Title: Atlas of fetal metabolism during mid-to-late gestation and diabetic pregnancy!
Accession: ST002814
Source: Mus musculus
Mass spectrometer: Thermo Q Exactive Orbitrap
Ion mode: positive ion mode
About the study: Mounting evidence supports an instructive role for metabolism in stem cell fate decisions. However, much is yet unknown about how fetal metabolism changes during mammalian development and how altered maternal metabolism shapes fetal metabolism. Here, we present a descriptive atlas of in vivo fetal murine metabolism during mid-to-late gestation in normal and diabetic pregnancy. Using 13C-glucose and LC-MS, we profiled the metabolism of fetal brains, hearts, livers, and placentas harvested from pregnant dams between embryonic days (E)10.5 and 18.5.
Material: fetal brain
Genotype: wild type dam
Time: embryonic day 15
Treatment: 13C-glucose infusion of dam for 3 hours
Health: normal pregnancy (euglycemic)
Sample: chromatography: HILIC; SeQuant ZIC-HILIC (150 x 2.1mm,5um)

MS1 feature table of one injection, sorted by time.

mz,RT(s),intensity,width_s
103.0586,482,6.8e4,18
433.3302,482,6.7e4,111
104.1066,482,5.9e4,15
421.1108,482,5.4e4,15
330.1689,482,3.8e4,46
148.1082,485,2.2e5,24
148.0540,485,1.9e5,21
148.0665,485,1.5e5,21
367.0655,485,1.4e5,15
353.1075,485,1.3e5,21
86.0962,485,1.3e5,18
80.9733,485,8.7e4,18
366.9557,485,8.5e4,24
163.1326,485,5.5e4,68
264.0893,485,4.9e4,27
184.0335,488,2.4e5,22
168.0436,488,1.9e5,21
184.1174,488,1.7e5,27
384.1138,488,1.6e5,22
79.0217,488,1.6e5,58
222.0287,488,1.5e5,27
301.1262,488,1.4e5,15
263.0492,488,1.0e5,43
71.0729,488,8.9e4,15
71.0707,488,4.1e4,19
246.0790,491,1.9e5,40
336.1396,491,1.2e5,27
184.0120,491,1.2e5,18
116.0344,491,1.1e5,19
198.0845,491,8.7e4,12
359.1205,491,8.6e4,16
359.1472,491,7.0e4,30
198.0368,494,1.8e5,15
144.0654,494,1.6e5,19
672.1801,494,1.5e5,12
175.9935,494,1.2e5,9
88.0398,494,1.1e5,33
137.0546,494,1.0e5,19
400.2434,494,8.5e4,226
298.0962,494,6.7e4,33
156.0242,494,5.5e4,28
283.2817,494,3.8e4,19
796.1966,494,3.2e4,12
428.1781,497,1.3e5,15
387.1903,497,5.7e4,12
275.0522,497,5.0e4,15
125.0710,497,3.6e4,183
302.0630,500,1.8e5,19
195.0029,500,1.2e5,15
661.1274,500,1.1e5,15
306.0577,500,7.7e4,15
238.0919,500,5.8e4,22
230.1397,500,5.5e4,186
187.0187,500,5.5e4,22
284.0523,500,4.7e4,19
359.0961,500,4.3e4,16
306.0751,500,3.9e4,12
248.0526,500,3.8e4,12
593.0875,500,3.8e4,12
308.0651,500,3.8e4,12
356.0862,503,2.5e5,19
176.0309,503,2.4e5,15
190.0471,503,2.4e5,19
360.1493,503,1.5e5,25
282.1178,503,1.1e5,19
88.1125,503,8.7e4,19
360.0598,503,8.7e4,16
519.1777,503,8.4e4,44
264.0387,503,8.0e4,22
134.0811,503,4.6e4,22
365.1047,503,4.1e4,25
489.2280,503,3.9e4,12
270.1000,503,3.4e4,16
193.0576,503,3.3e4,13
122.2772,503,2.2e4,12
276.1184,506,2.7e5,19
431.0717,506,1.3e5,16
700.1489,506,9.1e4,13
343.1225,506,6.7e4,19
164.0552,506,4.6e4,22
310.1123,506,3.8e4,16
600.0493,506,3.6e4,13
93.0654,506,2.5e4,72
395.1083,510,2.0e5,16
190.1071,510,1.7e5,325
342.0688,510,1.3e5,19
212.1051,510,1.1e5,34
205.0816,510,1.1e5,19
172.0717,510,9.9e4,22
234.0246,510,9.1e4,16
519.1259,510,7.1e4,19
340.0272,510,6.5e4,31
241.0307,510,5.9e4,19
279.6855,510,5.4e4,28
212.0524,510,5.4e4,38
313.1748,510,4.2e4,194
332.1558,510,3.0e4,13
506.0131,510,2.9e4,19
192.0498,510,2.9e4,60
257.1504,510,2.6e4,28
308.1084,510,2.5e4,16
210.0606,510,2.2e4,19
206.0666,510,2.1e4,57
97.0280,510,1.4e4,13
146.0268,513,2.5e5,19
423.0780,513,2.3e5,16
423.1300,513,2.1e5,16
639.0710,513,1.7e5,16
615.1533,513,1.3e5,16
819.1231,513,1.2e5,13
450.0177,513,1.2e5,16
180.0865,513,8.0e4,19
630.0701,513,7.5e4,16
290.0196,513,7.1e4,16
855.0644,513,6.9e4,13
491.0315,513,6.2e4,19
260.0527,513,5.8e4,19
240.1419,513,5.4e4,496
213.0398,513,4.9e4,13
422.0348,513,4.8e4,13
639.1235,513,4.7e4,22
138.0548,513,4.6e4,16
156.0970,513,4.4e4,22
383.2167,513,3.7e4,198
432.0492,513,3.6e4,19
216.0140,513,3.4e4,13
433.0529,513,3.1e4,16
442.1846,513,3.0e4,19
228.1956,513,2.9e4,69
168.0653,513,2.6e4,13
193.0321,513,2.4e4,13
165.1132,513,1.8e4,66
280.2629,513,1.7e4,73
288.1184,513,1.5e4,13
191.0660,516,2.6e5,19
262.1027,516,1.2e5,35
276.1952,516,8.1e4,537
255.0640,516,4.5e4,16
780.0923,516,3.8e4,13
136.0967,516,3.6e4,22
191.9627,516,3.5e4,12
295.0954,516,3.4e4,16
175.0823,516,2.5e4,19
307.9508,516,2.4e4,28
150.0863,516,1.5e4,47
342.2013,516,1.5e4,25
365.2061,516,1.5e4,196
749.1063,519,1.4e5,15
109.0763,519,6.2e4,25
156.0260,519,5.7e4,41
214.0141,519,3.9e4,25
347.1664,519,2.9e4,19
212.0709,519,2.5e4,44
422.2234,519,2.5e4,22
732.0532,519,2.3e4,12
137.1323,519,1.1e4,19
710.0735,522,1.4e5,16
494.0804,522,9.1e4,12
890.1253,522,7.8e4,12
851.0919,522,6.7e4,13
469.1052,522,3.3e4,16
382.1335,522,2.7e4,31
327.0077,522,2.5e4,72
166.1072,522,2.2e4,69
385.0581,522,2.2e4,13
156.0663,522,1.7e4,19
117.0700,522,1.5e4,144
128.0705,522,1.2e4,22
142.0447,525,2.4e5,22
141.9802,525,2.4e5,13
241.0484,525,2.2e5,19
184.0052,525,2.0e5,13
305.0267,525,1.6e5,28
212.1762,525,1.6e5,82
212.1275,525,1.5e5,76
142.0216,525,1.5e5,19
220.0033,525,1.3e5,22
212.0864,525,1.2e5,76
156.0235,525,8.9e4,16
156.1283,525,8.7e4,19
156.0977,525,8.2e4,19
143.0234,525,8.2e4,25
157.0738,525,7.6e4,50
587.0662,525,6.5e4,16
158.0809,525,5.2e4,81
156.0698,525,4.7e4,16
156.0832,525,4.5e4,28
449.1093,525,4.4e4,25
257.1509,525,3.5e4,44
212.0781,525,3.4e4,50
523.0859,525,2.6e4,16
262.0260,525,2.5e4,19
590.1279,525,1.9e4,25
446.0324,525,1.2e4,13
847.1204,528,1.4e5,13
446.0457,528,1.2e5,19
343.0114,528,9.7e4,22
319.1604,528,9.5e4,16
466.0199,528,9.2e4,16
250.0505,528,5.1e4,25
607.0389,528,4.9e4,13
494.1323,528,4.7e4,19
232.1401,528,3.2e4,13
171.0875,528,3.0e4,28
382.0670,528,2.7e4,19
304.1607,528,2.7e4,16
490.0721,528,2.5e4,16
263.1059,528,2.5e4,25
156.0495,528,2.3e4,25
312.1311,528,2.2e4,13
246.0485,528,2.0e4,13
220.9994,528,1.9e4,13
205.0221,528,1.9e4,16
664.1059,528,1.8e4,13
245.0892,528,1.8e4,19
431.0903,528,1.7e4,16
156.0901,528,1.2e4,13
142.0714,532,2.7e5,22
142.0074,532,2.0e5,25
276.1549,532,2.0e5,16
141.9826,532,1.6e5,19
349.0537,532,1.0e5,19
156.0546,532,7.4e4,50
142.0308,532,7.4e4,22
144.9820,532,6.8e4,381
142.0478,532,6.6e4,25
277.0959,532,5.4e4,28
156.0841,532,4.9e4,22
233.1492,532,4.1e4,13
335.0631,532,3.3e4,22
559.1568,532,3.3e4,22
137.0456,532,2.5e4,31
261.1196,532,2.2e4,31
145.1334,532,1.8e4,16
111.0749,532,1.7e4,19
382.1997,532,1.6e4,34
290.2683,532,1.5e4,293
235.1688,532,1.2e4,25
663.0593,535,1.2e5,13
184.1024,535,1.1e5,12
468.1207,535,8.2e4,19
235.0921,535,6.3e4,38
545.9859,535,4.8e4,12
380.1573,535,1.9e4,25
117.0660,535,1.2e4,31
522.2014,535,1.1e4,15
227.2115,535,1.1e4,28
268.1021,538,2.5e5,19
338.0755,538,2.5e5,19
223.0743,538,1.9e5,22
212.1311,538,1.2e5,15
221.0765,538,1.0e5,22
522.0406,538,6.6e4,15
248.0872,538,6.3e4,22
422.9778,538,6.1e4,12
643.9628,538,3.7e4,12
305.1083,538,3.3e4,19
209.0589,538,3.1e4,25
403.0033,538,3.0e4,19
179.0483,538,2.8e4,53
217.0817,538,1.5e4,25
76.0213,538,1.5e4,31
349.0003,538,1.5e4,34
212.0609,541,1.8e5,63
335.0729,541,1.7e5,19
502.9436,541,8.5e4,15
299.9693,541,6.2e4,22
618.0731,541,5.8e4,38
600.9208,541,4.7e4,12
465.0774,541,4.6e4,15
476.0920,541,4.6e4,12
706.2258,541,4.2e4,25
308.0298,541,4.2e4,31
308.1088,541,3.7e4,34
381.0215,541,3.6e4,12
184.1083,541,3.5e4,12
179.9820,541,2.9e4,38
203.0202,541,2.6e4,22
226.1280,541,2.3e4,12
543.0739,541,2.0e4,12
248.0762,541,1.9e4,12
617.6970,541,1.9e4,44
329.1560,541,1.8e4,19
84.0441,541,1.7e4,38
104.0592,541,1.6e4,66
233.0586,541,1.5e4,31
332.1848,541,1.4e4,54
301.0700,541,1.3e4,15
173.0919,541,1.3e4,158
141.0909,541,1.0e4,31
459.9015,544,1.4e5,15
194.1174,544,9.6e4,106
402.0553,544,8.5e4,19
233.1127,544,7.5e4,19
379.9353,544,6.5e4,22
270.0636,544,6.4e4,19
132.1018,544,5.9e4,88
137.0140,544,5.2e4,19
261.9847,544,5.1e4,22
240.0028,544,4.0e4,15
457.9246,544,3.8e4,15
146.9802,544,3.8e4,88
308.0720,544,3.7e4,47
307.9450,544,3.4e4,41
205.0347,544,3.4e4,44
160.0967,544,2.8e4,79
359.9611,544,2.7e4,16
557.8783,544,2.7e4,12
308.1060,544,2.6e4,47
140.0106,544,2.5e4,12
443.9417,544,2.2e4,15
333.0857,544,2.2e4,31
157.0969,544,2.0e4,82
264.0895,544,1.9e4,15
262.1391,544,1.8e4,19
121.0689,544,1.8e4,53
204.1228,544,1.6e4,132
571.8794,544,1.6e4,12
499.8941,544,1.4e4,25
118.0687,544,1.3e4,158
77.0219,544,1.2e4,19
308.1140,544,1.1e4,22
219.0262,547,1.3e5,28
256.1021,547,1.3e5,22
212.1053,547,1.2e5,41
389.1309,547,1.1e5,19
588.0855,547,1.1e5,16
184.1407,547,8.9e4,16
213.0939,547,8.5e4,146
98.9845,547,6.9e4,15
181.0705,547,6.1e4,15
282.0999,547,6.0e4,34
416.8595,547,5.6e4,19
212.1114,547,4.5e4,28
212.1083,547,4.5e4,103
112.0508,547,3.7e4,25
196.9610,547,3.6e4,12
308.2335,547,3.3e4,56
686.0622,547,3.1e4,13
116.0109,547,3.1e4,12
198.1257,547,2.9e4,25
166.0861,547,2.8e4,47
311.0896,547,2.8e4,56
481.8832,547,2.7e4,16
705.9387,547,2.6e4,38
284.1333,547,2.6e4,25
143.0814,547,2.5e4,73
176.0917,547,2.4e4,38
142.0861,547,2.3e4,76
337.1148,547,2.3e4,16
203.1283,547,2.2e4,19
400.8995,547,2.2e4,16
203.0825,547,2.2e4,22
109.0287,547,2.1e4,12
210.0608,547,2.1e4,25
120.9662,547,2.0e4,35
122.0271,547,1.9e4,41
285.1202,547,1.8e4,22
276.0738,547,1.5e4,22
398.9926,547,1.4e4,19
151.0964,547,1.2e4,53
457.9385,547,1.2e4,15
287.0326,547,1.1e4,16
134.0811,547,1.1e4,109
278.0630,550,1.0e5,25
198.0762,550,8.5e4,19
243.0259,550,8.5e4,22
205.0817,550,6.5e4,16
336.8934,550,5.7e4,25
545.0435,550,5.6e4,16
228.1228,550,5.1e4,34
414.8832,550,5.0e4,25
433.8862,550,5.0e4,19
353.9197,550,4.6e4,25
226.0554,550,4.4e4,38
706.0820,550,4.1e4,19
438.8410,550,3.6e4,19
212.1144,550,3.3e4,47
152.0705,550,2.6e4,19
643.0194,550,2.4e4,13
293.0971,550,2.4e4,34
304.0591,550,2.3e4,22
193.1333,550,2.2e4,121
430.8607,550,1.9e4,25
218.9424,550,1.8e4,13
528.8375,550,1.8e4,22
531.8628,550,1.7e4,13
706.5116,550,1.6e4,25
311.0987,550,1.2e4,19
180.1592,550,1.1e4,45
131.1179,553,2.6e5,22
74.0970,553,8.1e4,25
617.9477,553,7.0e4,34
283.0184,553,6.4e4,22
256.9273,553,6.4e4,28
617.8224,553,5.7e4,25
618.1985,553,5.2e4,28
469.0487,553,4.2e4,16
212.0647,553,4.0e4,25
178.0166,553,3.9e4,19
